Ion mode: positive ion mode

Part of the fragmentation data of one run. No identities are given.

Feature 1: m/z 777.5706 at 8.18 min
773.6232 0.01 | 777.5707 1.00

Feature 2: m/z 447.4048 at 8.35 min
85.0960 0.10 | 89.0580 0.28 | 96.0945 0.09 | 117.0711 0.12 | 133.0780 0.28 | 151.1085 0.13 | 169.1913 0.14 | 177.1094 0.14 | 183.2135 0.09 | 195.1211 0.46 | 196.1205 0.09 | 202.0964 0.09 | 225.0637 0.09 | 233.1572 0.09 | 311.3064 0.10 | 341.3390 0.10 | 359.3449 0.15 | 395.3728 0.10 | 403.3793 0.10 | 444.3437 0.10 | 445.3399 0.11 | 447.4094 1.00

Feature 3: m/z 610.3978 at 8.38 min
117.0886 0.12 | 175.1345 0.14 | 203.1712 0.10 | 264.2544 0.13 | 265.2155 0.10 | 283.2580 0.13 | 302.7029 0.12 | 323.0881 0.10 | 354.2778 0.10 | 410.3571 0.10 | 412.3540 0.15 | 423.3676 0.12 | 461.2645 0.11 | 491.3226 0.10 | 563.3835 0.14 | 607.0573 0.15 | 607.4099 0.22 | 607.4582 0.13 | 607.6429 0.12 | 608.3892 0.14 | 608.4343 0.18 | 610.4014 1.00

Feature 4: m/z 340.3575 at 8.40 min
81.0610 0.03 | 83.0835 0.03 | 88.0769 0.03 | 107.0833 0.03 | 109.1040 0.03 | 113.1330 0.03 | 115.1380 0.05 | 125.1059 0.03 | 181.1631 0.02 | 194.0412 0.03 | 198.9048 0.03 | 270.3199 0.04 | 322.3113 0.03 | 338.3437 0.16 | 340.3581 1.00

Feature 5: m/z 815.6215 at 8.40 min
117.0908 0.04 | 127.0848 0.04 | 130.0951 0.04 | 145.1207 0.08 | 146.1249 0.06 | 168.1189 0.05 | 218.1670 0.05 | 233.1748 0.04 | 243.1531 0.05 | 264.1744 0.04 | 292.0676 0.04 | 321.2299 0.04 | 387.1768 0.04 | 401.2461 0.04 | 447.2793 0.04 | 458.3551 0.04 | 729.7418 0.04 | 811.5686 0.12 | 812.5630 0.07 | 813.5109 0.10 | 813.5962 0.12 | 815.6240 1.00

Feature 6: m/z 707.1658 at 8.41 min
191.1028 0.15 | 199.1718 0.17 | 211.0949 0.15 | 225.0378 0.19 | 283.0255 0.15 | 293.1912 0.15 | 317.1883 0.14 | 343.2367 0.14 | 355.0811 0.15 | 371.0900 0.24 | 475.7104 0.15 | 490.3372 0.15 | 505.3524 0.16 | 620.4105 0.14 | 661.4384 0.16 | 703.4482 0.22 | 703.5184 0.54 | 703.9537 0.18 | 704.4717 0.24 | 704.5367 0.28 | 705.5010 0.60 | 707.1716 1.00

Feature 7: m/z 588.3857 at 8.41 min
89.0563 0.10 | 135.1227 0.13 | 210.1146 0.08 | 223.1175 0.08 | 227.2034 0.20 | 266.1817 0.10 | 282.2791 0.16 | 301.1838 0.08 | 307.1852 0.13 | 310.3158 0.13 | 355.1367 0.09 | 385.0275 0.08 | 427.3533 0.09 | 531.0109 0.08 | 558.0188 0.10 | 567.4575 0.10 | 585.3905 0.12 | 585.4614 0.12 | 586.0546 0.09 | 586.3634 0.15 | 586.4420 0.10 | 588.3857 1.00

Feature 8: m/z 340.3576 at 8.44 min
88.0744 0.04 | 97.1003 0.04 | 111.0784 0.01 | 212.2398 0.01 | 222.1603 0.02 | 226.1279 0.01 | 282.2563 0.01 | 284.0363 0.01 | 321.3183 0.01 | 338.1385 0.01 | 338.3395 0.07 | 340.3589 1.00

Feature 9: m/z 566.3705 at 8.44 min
110.0868 0.06 | 115.0733 0.07 | 123.1163 0.06 | 155.0963 0.06 | 169.1395 0.06 | 175.1385 0.07 | 183.1726 0.07 | 196.0859 0.07 | 227.1965 0.10 | 247.1405 0.07 | 265.1432 0.11 | 280.2369 0.10 | 331.1754 0.07 | 375.2614 0.06 | 423.3615 0.20 | 464.3745 0.07 | 483.3516 0.06 | 563.3864 0.16 | 563.4385 0.14 | 564.3724 0.12 | 564.5837 0.07 | 566.3726 1.00

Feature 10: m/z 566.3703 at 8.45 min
195.0973 0.07 | 201.1625 0.07 | 214.1148 0.08 | 228.1844 0.08 | 263.1665 0.07 | 282.2759 0.09 | 283.1954 0.08 | 310.3097 0.08 | 331.2088 0.08 | 336.2419 0.09 | 344.2475 0.07 | 348.2118 0.07 | 348.8870 0.08 | 350.2387 0.09 | 423.3542 0.10 | 437.3264 0.08 | 546.4537 0.08 | 563.3638 0.13 | 563.4340 0.17 | 563.5804 0.09 | 564.3965 0.10 | 566.3716 1.00

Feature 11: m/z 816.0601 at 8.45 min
99.0760 0.04 | 127.1054 0.05 | 137.0574 0.04 | 163.1400 0.06 | 166.1269 0.05 | 193.0482 0.04 | 213.1047 0.05 | 224.1010 0.05 | 255.0636 0.05 | 265.1927 0.05 | 387.2431 0.06 | 564.3776 0.06 | 631.4397 0.05 | 718.4888 0.05 | 775.4532 0.05 | 799.7200 0.05 | 804.5912 0.04 | 812.5247 0.04 | 813.0696 0.07 | 813.5833 0.11 | 814.5438 0.18 | 816.0646 1.00

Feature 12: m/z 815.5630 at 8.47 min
99.0798 0.04 | 101.1065 0.03 | 115.0754 0.05 | 135.1207 0.04 | 139.1026 0.04 | 140.1450 0.05 | 369.2153 0.06 | 409.7772 0.04 | 423.3606 0.03 | 423.3937 0.04 | 541.3279 0.04 | 711.5231 0.03 | 730.5042 0.04 | 795.5607 0.04 | 811.4923 0.05 | 811.5665 0.05 | 811.6320 0.04 | 812.5499 0.05 | 813.1050 0.05 | 813.5637 0.07 | 813.6392 0.03 | 815.5607 1.00

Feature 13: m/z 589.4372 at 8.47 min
95.0840 0.34 | 117.0923 0.35 | 121.1003 0.51 | 168.0974 0.34 | 215.1433 0.71 | 246.1416 0.38 | 257.1448 0.47 | 269.1991 0.47 | 281.2932 0.88 | 282.2756 0.44 | 309.3275 0.57 | 310.3170 1.00 | 364.2046 0.43 | 371.1127 0.34 | 411.3571 0.34 | 427.3630 0.60 | 467.3978 0.44 | 513.7828 0.38 | 547.3397 0.35 | 586.4560 0.40 | 587.3740 0.38 | 587.4298 0.97

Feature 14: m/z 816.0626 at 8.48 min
91.0531 0.03 | 99.0793 0.04 | 117.0761 0.04 | 184.0686 0.03 | 189.0910 0.03 | 195.1548 0.03 | 233.1788 0.06 | 273.1811 0.03 | 331.2145 0.04 | 353.2616 0.04 | 415.1991 0.04 | 457.3709 0.04 | 621.4149 0.04 | 649.4481 0.04 | 806.2786 0.04 | 812.5805 0.07 | 812.6204 0.04 | 813.0781 0.11 | 813.5825 0.13 | 814.0924 0.08 | 814.5557 0.17 | 816.0638 1.00

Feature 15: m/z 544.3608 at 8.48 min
89.0588 0.26 | 95.0863 0.39 | 114.0397 0.23 | 142.9767 0.21 | 149.1322 0.22 | 159.1139 0.39 | 214.0909 0.34 | 282.2858 0.39 | 289.1675 0.22 | 293.1355 0.26 | 383.3372 0.22 | 384.8022 0.26 | 387.2574 0.30 | 409.2679 0.28 | 411.3213 0.26 | 509.3641 0.23 | 525.3321 0.24 | 527.5049 0.29 | 541.3104 0.23 | 541.4470 0.26 | 542.4403 0.30 | 544.3568 1.00

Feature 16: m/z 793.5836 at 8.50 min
87.0410 0.18 | 115.0738 0.19 | 117.0891 0.30 | 157.1234 0.21 | 175.1307 0.13 | 195.1471 0.21 | 204.1513 0.22 | 215.1608 0.19 | 233.1723 0.24 | 264.1798 0.14 | 291.2166 0.19 | 305.8723 0.14 | 425.3128 0.17 | 465.3448 0.14 | 708.9636 0.17 | 773.5777 0.13 | 789.5081 0.16 | 789.5867 0.24 | 790.5853 0.25 | 791.4990 0.20 | 791.5544 0.66 | 791.5945 1.00

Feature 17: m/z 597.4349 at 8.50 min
133.0859 0.12 | 177.1001 0.09 | 233.1793 0.09 | 247.8285 0.09 | 280.2771 0.16 | 282.2756 0.18 | 325.3194 0.09 | 359.3266 0.10 | 407.3692 0.19 | 467.3557 0.13 | 560.5082 0.10 | 576.0325 0.09 | 578.5355 0.09 | 579.5486 0.16 | 593.8638 0.10 | 594.3896 0.10 | 594.4413 0.09 | 594.4750 0.13 | 595.3328 0.10 | 595.4680 0.15 | 595.5368 0.17 | 597.4349 1.00

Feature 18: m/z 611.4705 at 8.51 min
81.0626 0.04 | 95.0861 0.04 | 151.1472 0.03 | 159.1168 0.04 | 163.1439 0.06 | 189.1614 0.08 | 217.1651 0.06 | 231.1714 0.04 | 233.1712 0.03 | 285.2198 0.07 | 320.1761 0.03 | 355.2941 0.04 | 408.3102 0.04 | 411.3586 0.06 | 423.3625 1.00 | 424.3652 0.56 | 425.3737 0.09 | 427.3417 0.05 | 608.4647 0.06 | 609.4083 0.07 | 609.4767 0.04 | 611.4677 0.06

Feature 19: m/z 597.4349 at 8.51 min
81.0275 0.06 | 164.1040 0.08 | 183.0830 0.07 | 186.1226 0.06 | 188.0968 0.08 | 195.1444 0.07 | 273.1725 0.08 | 282.2769 0.07 | 283.2863 0.08 | 298.2585 0.07 | 325.3242 0.16 | 342.2342 0.08 | 343.2211 0.13 | 343.3301 0.10 | 409.3482 0.06 | 579.5377 0.09 | 594.4135 0.12 | 594.4786 0.10 | 595.1650 0.07 | 595.4327 0.12 | 595.5032 0.07 | 597.4347 1.00

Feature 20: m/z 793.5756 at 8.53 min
99.0789 0.17 | 101.0950 0.10 | 117.0892 0.24 | 175.1341 0.16 | 177.0894 0.09 | 233.1711 0.16 | 234.1789 0.08 | 305.1998 0.10 | 327.2377 0.09 | 367.2166 0.11 | 367.2662 0.11 | 607.8759 0.09 | 633.4538 0.12 | 677.4538 0.13 | 720.5051 0.09 | 742.1597 0.11 | 775.5353 0.13 | 789.5686 0.16 | 790.5211 0.19 | 790.6277 0.12 | 791.5864 1.00 | 793.5854 0.16

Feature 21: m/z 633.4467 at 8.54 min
166.1266 0.04 | 198.1562 0.06 | 211.0897 0.05 | 282.2868 0.04 | 283.2209 0.05 | 310.3110 0.06 | 311.2970 0.05 | 325.0634 0.05 | 329.2311 0.07 | 368.3277 0.08 | 393.3554 0.05 | 409.2014 0.05 | 445.3459 0.06 | 573.3900 0.05 | 612.6344 0.05 | 621.4097 0.05 | 629.7632 0.06 | 630.4135 0.05 | 630.4540 0.10 | 631.4240 0.05 | 631.4881 0.05 | 633.4528 1.00

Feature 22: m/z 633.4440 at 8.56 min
101.0577 0.44 | 127.1088 0.44 | 155.0971 0.42 | 175.1316 0.55 | 181.0537 0.47 | 209.0647 0.39 | 211.1014 0.78 | 271.1935 0.42 | 329.2252 0.53 | 368.3380 0.56 | 409.1974 1.00 | 445.3473 0.67 | 447.3016 0.44 | 465.3203 0.44 | 521.3345 0.55 | 522.4906 0.42 | 527.3406 0.44 | 588.3929 0.42 | 617.5095 0.59 | 630.0993 0.47 | 630.4736 0.53 | 631.4436 0.70

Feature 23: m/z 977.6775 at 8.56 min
144.0949 0.03 | 165.0939 0.04 | 222.0132 0.03 | 233.1719 0.05 | 289.1653 0.04 | 333.1677 0.04 | 340.7416 0.06 | 439.0227 0.03 | 465.3048 0.05 | 470.3474 0.03 | 490.2983 0.03 | 561.3686 0.04 | 657.5034 0.04 | 661.4625 0.03 | 742.4818 0.04 | 805.2107 0.05 | 806.0105 0.04 | 807.5327 0.04 | 869.5532 0.03 | 898.0269 0.06 | 974.5804 0.04 | 977.6760 1.00

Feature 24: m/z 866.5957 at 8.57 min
173.1104 0.08 | 262.1930 0.06 | 393.8050 0.07 | 411.3663 0.07 | 433.2551 0.07 | 447.3055 0.06 | 499.6689 0.06 | 508.6817 0.06 | 547.3385 0.06 | 565.9671 0.06 | 573.4230 0.06 | 655.9294 0.07 | 667.4568 0.06 | 719.9899 0.06 | 728.4166 0.07 | 787.5736 0.07 | 797.2241 0.06 | 862.5594 0.07 | 863.6368 0.29 | 864.1091 0.07 | 864.1627 0.08 | 866.5942 1.00

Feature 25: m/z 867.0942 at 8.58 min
175.1310 0.09 | 219.1571 0.06 | 338.2205 0.08 | 385.7848 0.06 | 393.8054 0.09 | 452.2211 0.07 | 497.3660 0.07 | 563.3874 0.07 | 565.3872 0.06 | 568.3259 0.08 | 590.4034 0.06 | 603.4158 0.06 | 612.3785 0.08 | 703.5295 0.07 | 723.4883 0.07 | 777.5543 0.07 | 863.0593 0.08 | 863.5820 0.09 | 863.6375 0.27 | 864.1029 0.09 | 864.6184 0.25 | 867.1008 1.00

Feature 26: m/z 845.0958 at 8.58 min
115.0740 1.00 | 117.0855 0.84 | 130.0964 0.42 | 157.1169 0.42 | 247.1021 0.38 | 262.1933 0.39 | 291.2244 0.53 | 507.3507 0.38 | 563.3754 0.37 | 659.6846 0.37 | 665.0999 0.36 | 679.4679 0.39 | 730.4709 0.39 | 785.8564 0.37 | 812.7518 0.36 | 837.4073 0.43 | 841.5458 0.47 | 842.0863 0.49 | 842.5641 0.95 | 842.6159 0.80 | 842.8700 0.38 | 843.5583 0.84

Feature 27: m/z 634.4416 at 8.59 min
108.0883 0.22 | 117.0902 0.27 | 159.1147 0.11 | 211.1000 0.15 | 214.1396 0.15 | 233.1700 0.19 | 253.8239 0.14 | 280.1988 0.11 | 311.3036 0.11 | 317.2231 0.12 | 327.6887 0.11 | 329.2272 0.14 | 356.0642 0.11 | 372.7778 0.15 | 409.1980 0.23 | 429.3743 0.12 | 447.2974 0.15 | 507.5887 0.12 | 631.4527 0.36 | 631.8947 0.14 | 632.4452 0.13 | 634.4393 1.00

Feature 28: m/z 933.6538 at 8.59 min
133.0960 0.03 | 157.1011 0.03 | 171.0606 0.03 | 197.1642 0.04 | 228.2046 0.03 | 231.1335 0.03 | 349.1974 0.03 | 358.2584 0.04 | 478.9006 0.04 | 489.3362 0.03 | 574.3782 0.03 | 594.4077 0.03 | 650.0422 0.03 | 733.4833 0.03 | 815.0415 0.04 | 929.6344 0.03 | 930.1675 0.04 | 930.6680 0.03 | 931.1470 0.03 | 931.6169 0.03 | 931.6597 0.05 | 933.6506 1.00

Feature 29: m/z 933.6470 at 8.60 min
132.9787 0.05 | 221.1552 0.05 | 234.1732 0.06 | 253.1482 0.06 | 302.2081 0.05 | 321.1383 0.06 | 465.2989 0.05 | 491.2713 0.05 | 543.2943 0.05 | 578.3355 0.06 | 733.4625 0.07 | 771.5241 0.05 | 867.9902 0.07 | 875.2131 0.07 | 929.5833 0.05 | 929.6445 0.06 | 930.5718 0.05 | 930.6862 0.06 | 931.6134 0.07 | 931.6592 0.05 | 931.7402 0.07 | 933.6506 1.00

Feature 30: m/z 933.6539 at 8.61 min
83.0471 0.07 | 242.0197 0.06 | 244.1711 0.06 | 321.2531 0.07 | 340.2169 0.07 | 355.9859 0.05 | 381.0437 0.06 | 421.2687 0.05 | 423.2364 0.06 | 433.3142 0.07 | 448.0589 0.05 | 467.8328 0.05 | 491.3089 0.06 | 525.9448 0.07 | 622.7886 0.06 | 766.0172 0.06 | 847.5898 0.06 | 885.4920 0.06 | 921.9333 0.06 | 930.6648 0.06 | 931.9590 0.06 | 933.6522 1.00

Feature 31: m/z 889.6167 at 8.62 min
89.0423 0.03 | 131.0687 0.03 | 184.0762 0.03 | 226.0627 0.03 | 227.2135 0.03 | 228.2003 0.04 | 251.1558 0.03 | 265.1799 0.03 | 292.1976 0.03 | 323.0124 0.03 | 326.1694 0.03 | 510.3575 0.03 | 645.4604 0.03 | 666.4500 0.05 | 689.4792 0.05 | 808.7308 0.03 | 885.5706 0.04 | 885.6240 0.03 | 887.3611 0.03 | 887.6511 0.07 | 887.7328 0.03 | 889.6206 1.00

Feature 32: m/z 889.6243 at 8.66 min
121.0944 0.07 | 137.0595 0.07 | 166.1242 0.07 | 173.0598 0.05 | 240.1478 0.06 | 316.2027 0.07 | 381.6581 0.05 | 403.1745 0.05 | 418.2337 0.05 | 418.3381 0.05 | 542.2783 0.08 | 551.2798 0.05 | 563.3786 0.05 | 564.2903 0.05 | 613.4145 0.06 | 624.4393 0.07 | 655.3633 0.05 | 745.5468 0.05 | 885.6614 0.08 | 887.5927 0.05 | 887.6790 0.05 | 889.6271 1.00

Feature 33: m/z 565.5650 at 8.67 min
117.0892 0.08 | 159.1584 0.09 | 233.1769 0.11 | 244.1655 0.08 | 281.2924 0.42 | 282.1959 0.09 | 282.2779 1.00 | 290.1139 0.09 | 299.3083 0.32 | 309.3225 0.10 | 310.3097 0.99 | 311.3065 0.15 | 380.2536 0.09 | 411.3694 0.10 | 438.3354 0.12 | 545.7069 0.13 | 562.5673 0.28 | 563.3317 0.12 | 563.3789 0.19 | 563.4444 0.24 | 563.5701 0.14 | 565.5691 0.85

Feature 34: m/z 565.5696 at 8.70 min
108.0864 0.05 | 165.1288 0.05 | 175.1294 0.12 | 197.1365 0.06 | 267.1865 0.05 | 281.2944 0.14 | 282.2777 0.59 | 283.2835 0.21 | 284.2807 0.07 | 299.3021 0.21 | 309.3254 0.15 | 310.3095 0.49 | 311.3206 0.14 | 314.2557 0.05 | 327.3368 0.10 | 328.3452 0.06 | 357.2624 0.05 | 562.3986 0.06 | 562.5700 0.05 | 563.3741 0.16 | 563.4465 0.05 | 565.5724 1.00

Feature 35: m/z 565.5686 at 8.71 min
137.1086 0.06 | 181.0526 0.06 | 241.2234 0.07 | 247.8289 0.12 | 281.2921 0.21 | 282.2778 1.00 | 283.2859 0.13 | 284.2845 0.05 | 299.3004 0.09 | 309.3296 0.24 | 310.3096 0.67 | 311.3170 0.08 | 319.2288 0.05 | 327.3346 0.13 | 358.2723 0.05 | 407.3953 0.07 | 439.2589 0.05 | 455.3134 0.05 | 562.5675 0.08 | 563.3779 0.15 | 563.5759 0.11 | 565.5689 0.89

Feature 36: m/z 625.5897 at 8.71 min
243.9387 0.03 | 245.9356 0.04 | 289.9429 0.03 | 393.9705 0.04 | 475.9948 0.03 | 477.9888 0.05 | 540.0059 0.12 | 558.0160 0.05 | 622.0284 1.00 | 623.0306 0.28 | 624.0342 0.05

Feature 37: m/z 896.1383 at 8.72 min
115.0611 0.25 | 169.1325 0.33 | 195.1400 0.24 | 262.1976 0.31 | 283.2589 0.28 | 291.2130 0.29 | 293.8878 0.24 | 306.1624 0.36 | 368.3563 0.24 | 399.2924 0.45 | 407.3209 0.36 | 457.8025 0.26 | 466.2357 0.24 | 477.3961 0.29 | 595.3055 0.31 | 785.0610 0.25 | 844.1143 0.25 | 892.5953 0.26 | 892.6924 0.47 | 893.6431 1.00 | 894.4065 0.29 | 894.6284 0.53

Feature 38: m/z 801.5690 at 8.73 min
99.0801 0.04 | 117.0860 0.03 | 171.0627 0.03 | 211.1114 0.06 | 228.2051 0.05 | 243.1483 0.03 | 307.1598 0.03 | 371.1958 0.03 | 488.3716 0.05 | 550.8024 0.03 | 588.3939 0.05 | 601.4041 0.04 | 635.4556 0.04 | 636.4579 0.05 | 736.4243 0.03 | 797.5248 0.04 | 798.5619 0.03 | 798.6286 0.04 | 799.5506 0.09 | 799.5938 0.10 | 799.7457 0.03 | 801.5729 1.00

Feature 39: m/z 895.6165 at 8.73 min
117.0892 0.06 | 166.1235 0.13 | 175.1425 0.08 | 197.1343 0.07 | 262.1950 0.07 | 291.2116 0.07 | 353.1928 0.07 | 380.3255 0.08 | 396.3201 0.07 | 445.2604 0.09 | 463.3725 0.09 | 489.3061 0.08 | 556.3920 0.07 | 629.4265 0.07 | 737.5063 0.07 | 818.5432 0.07 | 879.4129 0.07 | 892.4353 0.07 | 892.6041 0.11 | 893.6523 0.31 | 894.1147 0.09 | 895.6168 1.00

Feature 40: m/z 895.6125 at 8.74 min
108.0796 0.04 | 151.1091 0.05 | 165.0681 0.06 | 235.0288 0.04 | 273.2045 0.04 | 323.0843 0.04 | 348.2211 0.05 | 396.1052 0.05 | 421.7905 0.04 | 439.1948 0.07 | 503.3304 0.05 | 545.3208 0.05 | 585.2943 0.05 | 737.5153 0.06 | 781.5149 0.04 | 786.0499 0.06 | 891.6297 0.07 | 893.1401 0.05 | 893.3123 0.05 | 893.4353 0.04 | 893.6447 0.14 | 895.6167 1.00

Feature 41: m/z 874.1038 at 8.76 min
101.0779 0.06 | 157.0998 0.12 | 170.1077 0.07 | 175.1234 0.07 | 195.1461 0.07 | 215.1642 0.06 | 237.1481 0.06 | 244.1521 0.06 | 281.1290 0.05 | 305.1143 0.05 | 385.3061 0.06 | 433.3361 0.07 | 443.1215 0.05 | 506.3228 0.05 | 513.3552 0.08 | 534.3271 0.06 | 640.6587 0.07 | 870.6452 0.07 | 871.1255 0.07 | 871.5957 0.10 | 871.6508 0.09 | 874.1008 1.00

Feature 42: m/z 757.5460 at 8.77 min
99.0796 0.03 | 117.0892 0.06 | 121.0359 0.02 | 131.0675 0.03 | 147.0984 0.03 | 175.1328 0.08 | 184.0741 0.03 | 213.0545 0.02 | 233.1776 0.03 | 282.8135 0.02 | 284.8077 0.02 | 299.0085 0.02 | 302.7173 0.03 | 397.9046 0.03 | 503.3587 0.03 | 635.4259 0.03 | 753.5276 0.05 | 754.5047 0.05 | 754.5425 0.06 | 755.4667 0.05 | 755.5554 0.04 | 757.5427 1.00

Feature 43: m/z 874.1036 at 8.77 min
87.0603 0.06 | 117.0874 0.12 | 117.1037 0.07 | 130.0932 0.06 | 157.1199 0.06 | 207.1071 0.05 | 214.0848 0.05 | 234.1769 0.06 | 255.1828 0.07 | 353.1709 0.05 | 359.0131 0.06 | 389.2638 0.07 | 407.3507 0.06 | 447.3157 0.06 | 448.2909 0.05 | 721.9727 0.05 | 824.5482 0.05 | 851.5525 0.06 | 870.6254 0.09 | 871.1368 0.08 | 871.6051 0.13 | 874.1042 1.00

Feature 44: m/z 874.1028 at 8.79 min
79.0633 0.03 | 87.0440 0.03 | 186.1240 0.03 | 204.1606 0.03 | 401.2910 0.03 | 407.3124 0.03 | 445.2146 0.02 | 526.3926 0.03 | 563.3684 0.03 | 572.7518 0.03 | 621.4208 0.02 | 690.4678 0.03 | 760.5200 0.03 | 836.4495 0.03 | 860.5889 0.03 | 868.2397 0.03 | 870.6030 0.02 | 871.1310 0.04 | 871.6075 0.03 | 872.1265 0.05 | 872.5947 0.12 | 874.1078 1.00

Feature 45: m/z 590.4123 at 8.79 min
87.0500 0.11 | 108.0834 0.09 | 113.0621 0.08 | 137.1091 0.09 | 190.0624 0.08 | 210.9230 0.10 | 219.1379 0.14 | 234.0768 0.10 | 243.1584 0.11 | 255.1847 0.09 | 281.2930 0.14 | 309.3323 0.24 | 310.3144 0.15 | 389.2435 0.08 | 412.3702 0.11 | 551.4991 0.08 | 587.4085 0.08 | 587.4527 0.12 | 587.5493 1.00 | 588.5155 0.11 | 588.5535 0.31 | 588.9120 0.14

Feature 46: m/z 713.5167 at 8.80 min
87.0459 0.04 | 101.0969 0.04 | 108.0865 0.06 | 163.1121 0.04 | 165.0500 0.04 | 195.7981 0.04 | 219.1481 0.04 | 221.1486 0.05 | 315.2406 0.04 | 381.3050 0.04 | 477.5281 0.05 | 618.4248 0.04 | 646.6774 0.04 | 671.9667 0.04 | 695.3752 0.04 | 710.5742 0.04 | 711.3390 0.04 | 711.4630 0.07 | 711.5328 0.11 | 711.6013 0.05 | 711.9755 0.04 | 713.5189 1.00

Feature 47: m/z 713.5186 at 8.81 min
99.0815 0.03 | 117.0908 0.03 | 133.9743 0.04 | 137.1036 0.04 | 149.0668 0.03 | 194.1213 0.03 | 200.1689 0.03 | 204.1535 0.03 | 248.1687 0.03 | 258.1269 0.04 | 265.1873 0.04 | 315.1583 0.03 | 320.8854 0.03 | 385.2902 0.03 | 424.7798 0.04 | 546.6368 0.03 | 575.3732 0.04 | 710.4717 0.06 | 711.5027 0.04 | 711.5290 0.05 | 711.9788 0.03 | 713.5203 1.00

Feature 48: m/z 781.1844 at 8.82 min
159.1397 0.12 | 166.1235 0.11 | 167.0526 0.13 | 186.1272 0.19 | 195.1521 0.19 | 223.0633 0.22 | 233.1454 0.11 | 299.0700 0.21 | 301.0695 0.12 | 325.2190 0.11 | 357.0678 0.13 | 365.2045 0.11 | 372.1043 0.17 | 373.0999 0.24 | 446.1189 0.11 | 505.1152 0.11 | 589.3854 0.11 | 688.2318 0.11 | 777.5569 0.21 | 777.6163 0.21 | 779.5754 0.18 | 781.1929 1.00

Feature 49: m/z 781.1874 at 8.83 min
117.0890 0.15 | 223.0640 0.26 | 233.1815 0.16 | 244.1747 0.13 | 283.0478 0.14 | 299.0589 0.18 | 357.0608 0.12 | 362.0106 0.15 | 371.0735 0.22 | 371.1030 0.47 | 372.1014 0.21 | 389.2492 0.15 | 447.1154 0.12 | 448.0977 0.12 | 505.0919 0.13 | 539.3707 0.15 | 777.2612 0.12 | 777.5496 0.21 | 778.5796 0.21 | 779.5302 0.17 | 779.5633 0.21 | 781.1913 1.00

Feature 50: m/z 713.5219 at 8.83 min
89.0679 0.07 | 107.0862 0.06 | 171.1045 0.06 | 173.0743 0.06 | 177.1665 0.06 | 193.0991 0.06 | 206.1414 0.06 | 273.1954 0.07 | 287.2686 0.09 | 294.7113 0.06 | 378.7152 0.07 | 396.3578 0.06 | 400.3063 0.06 | 458.2682 0.07 | 515.6776 0.06 | 545.3898 0.08 | 709.5122 0.10 | 711.4875 0.09 | 711.5384 0.09 | 711.7720 0.11 | 711.9625 0.06 | 713.5204 1.00

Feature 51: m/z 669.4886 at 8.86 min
110.0704 0.05 | 117.0915 0.07 | 204.0396 0.06 | 205.1423 0.07 | 213.1051 0.07 | 217.1054 0.06 | 254.1795 0.07 | 275.1573 0.06 | 357.2647 0.08 | 395.2640 0.06 | 396.3849 0.05 | 471.3264 0.08 | 515.2761 0.06 | 549.5167 0.06 | 635.6075 0.06 | 639.5070 0.06 | 666.4483 0.08 | 666.4933 0.10 | 667.4577 0.08 | 667.5232 0.10 | 667.9324 0.10 | 669.4883 1.00

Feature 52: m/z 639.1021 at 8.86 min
113.0655 0.10 | 143.1093 0.10 | 166.1304 0.09 | 172.1081 0.11 | 187.1154 0.14 | 233.1805 0.15 | 262.8275 0.09 | 340.2857 0.09 | 364.2157 0.11 | 385.3547 0.10 | 389.2401 0.10 | 402.7716 0.10 | 429.3144 0.09 | 439.1208 0.10 | 521.3325 0.10 | 596.4380 0.10 | 634.9268 0.10 | 636.4178 0.10 | 636.5162 0.11 | 637.4349 0.10 | 637.5125 0.25 | 639.0930 1.00

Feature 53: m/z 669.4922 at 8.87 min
88.0471 0.07 | 89.0630 0.07 | 101.0948 0.07 | 153.1029 0.08 | 175.1380 0.12 | 204.1588 0.09 | 221.0739 0.07 | 228.1573 0.07 | 233.1710 0.07 | 259.2019 0.07 | 351.7286 0.11 | 369.3399 0.07 | 423.3630 0.08 | 469.3080 0.07 | 472.1243 0.07 | 531.4728 0.07 | 666.4589 0.15 | 666.5508 0.07 | 667.4488 0.13 | 667.5120 0.13 | 667.6337 0.08 | 669.4936 1.00

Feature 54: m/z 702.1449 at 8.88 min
83.0860 0.25 | 99.0813 0.29 | 108.0838 0.27 | 177.1227 0.46 | 178.1054 0.29 | 195.1226 0.26 | 203.0606 0.31 | 219.1543 0.28 | 233.1783 0.38 | 277.1846 0.37 | 283.2673 0.27 | 479.2925 0.34 | 500.2276 0.25 | 603.5344 0.28 | 655.5970 0.29 | 698.5002 0.31 | 698.5565 0.31 | 698.7681 0.35 | 698.9811 0.50 | 699.4886 1.00 | 700.4980 0.40 | 702.1380 0.83

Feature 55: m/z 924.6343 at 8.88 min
81.0722 0.09 | 157.1222 0.10 | 166.1323 0.12 | 231.1226 0.09 | 293.1752 0.09 | 320.2353 0.11 | 353.2477 0.08 | 413.9511 0.11 | 429.0117 0.10 | 451.2603 0.11 | 563.3483 0.11 | 666.4473 0.08 | 837.5117 0.08 | 864.6038 0.11 | 884.2667 0.08 | 910.0290 0.09 | 922.0131 0.39 | 922.1539 0.13 | 922.6050 0.10 | 922.7003 0.08 | 923.0236 0.09 | 924.6344 1.00

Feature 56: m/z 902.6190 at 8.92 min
145.1193 0.08 | 204.1498 0.08 | 264.1901 0.08 | 302.1629 0.08 | 327.1890 0.13 | 342.7731 0.07 | 367.2087 0.08 | 371.2534 0.08 | 464.8053 0.08 | 524.7928 0.08 | 672.4579 0.10 | 713.4767 0.09 | 737.4845 0.10 | 844.2268 0.13 | 874.1209 0.07 | 898.3104 0.07 | 898.5994 0.10 | 898.6365 0.11 | 899.6710 0.14 | 900.1476 0.09 | 900.5829 0.08 | 902.6269 1.00

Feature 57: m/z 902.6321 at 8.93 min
108.0832 0.11 | 137.1039 0.11 | 157.1186 0.07 | 190.9014 0.07 | 262.1904 0.10 | 273.1850 0.06 | 279.1488 0.08 | 291.2217 0.12 | 311.2222 0.07 | 342.2468 0.08 | 371.7757 0.07 | 378.3052 0.06 | 429.3072 0.07 | 635.4659 0.07 | 733.5333 0.07 | 808.6317 0.07 | 894.9686 0.07 | 899.5973 0.07 | 899.6671 0.11 | 900.6375 0.13 | 900.9444 0.07 | 902.6191 1.00

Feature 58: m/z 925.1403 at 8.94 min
175.1345 0.10 | 206.1402 0.10 | 223.0712 0.12 | 233.1740 0.10 | 263.1219 0.10 | 273.1872 0.22 | 307.2717 0.11 | 316.1595 0.10 | 319.9285 0.10 | 321.9230 0.10 | 345.2073 0.10 | 361.7332 0.14 | 476.3344 0.13 | 477.7661 0.10 | 637.4052 0.10 | 747.1777 0.10 | 922.0060 0.57 | 922.0637 0.10 | 922.1527 0.20 | 923.1944 0.10 | 923.6311 0.30 | 925.1384 1.00

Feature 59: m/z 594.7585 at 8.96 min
85.0985 0.09 | 108.0817 0.09 | 115.0713 0.08 | 117.0921 0.09 | 137.1380 0.10 | 186.1308 0.11 | 195.1479 0.09 | 214.1355 0.10 | 224.1728 0.08 | 232.1582 0.08 | 234.1741 0.09 | 245.1561 0.10 | 282.2789 0.10 | 310.1761 0.11 | 411.3619 1.00 | 448.2929 0.09 | 460.2968 0.12 | 552.9976 0.10 | 583.4662 0.09 | 591.5999 0.09 | 592.5607 0.11 | 592.6768 0.10

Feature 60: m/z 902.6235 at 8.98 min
99.0808 0.05 | 108.0830 0.06 | 115.0703 0.05 | 118.0932 0.06 | 226.1199 0.05 | 233.1846 0.07 | 235.1578 0.05 | 291.2112 0.05 | 342.2597 0.05 | 402.1148 0.05 | 411.2864 0.05 | 577.3133 0.08 | 647.3884 0.05 | 663.4595 0.05 | 840.0600 0.05 | 855.6159 0.05 | 890.6545 0.05 | 899.6188 0.10 | 900.1326 0.07 | 900.5739 0.11 | 900.6314 0.10 | 902.6256 1.00

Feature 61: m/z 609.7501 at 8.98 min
117.0870 0.13 | 145.0882 0.13 | 157.1206 0.10 | 166.1257 0.11 | 183.0767 0.13 | 186.1211 0.20 | 197.1086 0.09 | 215.1475 0.20 | 235.1547 0.13 | 260.2403 0.10 | 262.2136 0.15 | 273.1796 0.15 | 311.2911 0.13 | 359.6625 0.12 | 401.2904 0.12 | 403.0868 0.10 | 411.2732 0.13 | 606.5945 0.31 | 607.4205 0.21 | 607.5513 0.16 | 608.0452 0.11 | 609.7447 1.00

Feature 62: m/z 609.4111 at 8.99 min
87.0429 0.15 | 181.1185 0.17 | 269.2395 0.14 | 302.2141 0.13 | 311.3205 0.13 | 325.3210 0.14 | 326.3121 0.20 | 343.2445 0.13 | 366.3073 0.13 | 387.1948 0.15 | 400.2605 0.14 | 411.3618 0.17 | 512.8433 0.15 | 564.3751 0.15 | 589.9676 0.17 | 590.7231 0.14 | 606.4164 0.22 | 606.5878 0.33 | 607.3896 0.33 | 607.4601 0.14 | 607.4997 0.17 | 609.4099 1.00

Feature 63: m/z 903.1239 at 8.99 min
115.0765 0.04 | 117.0861 0.09 | 191.1033 0.04 | 291.2070 0.04 | 324.9569 0.05 | 343.2202 0.03 | 503.7107 0.04 | 662.4291 0.05 | 677.9574 0.04 | 678.5137 0.04 | 707.2571 0.04 | 715.5415 0.04 | 735.5027 0.04 | 803.2007 0.05 | 899.6049 0.05 | 900.1271 0.14 | 900.6088 0.04 | 900.6815 0.04 | 901.1052 0.07 | 901.1793 0.05 | 901.6046 0.17 | 903.1215 1.00
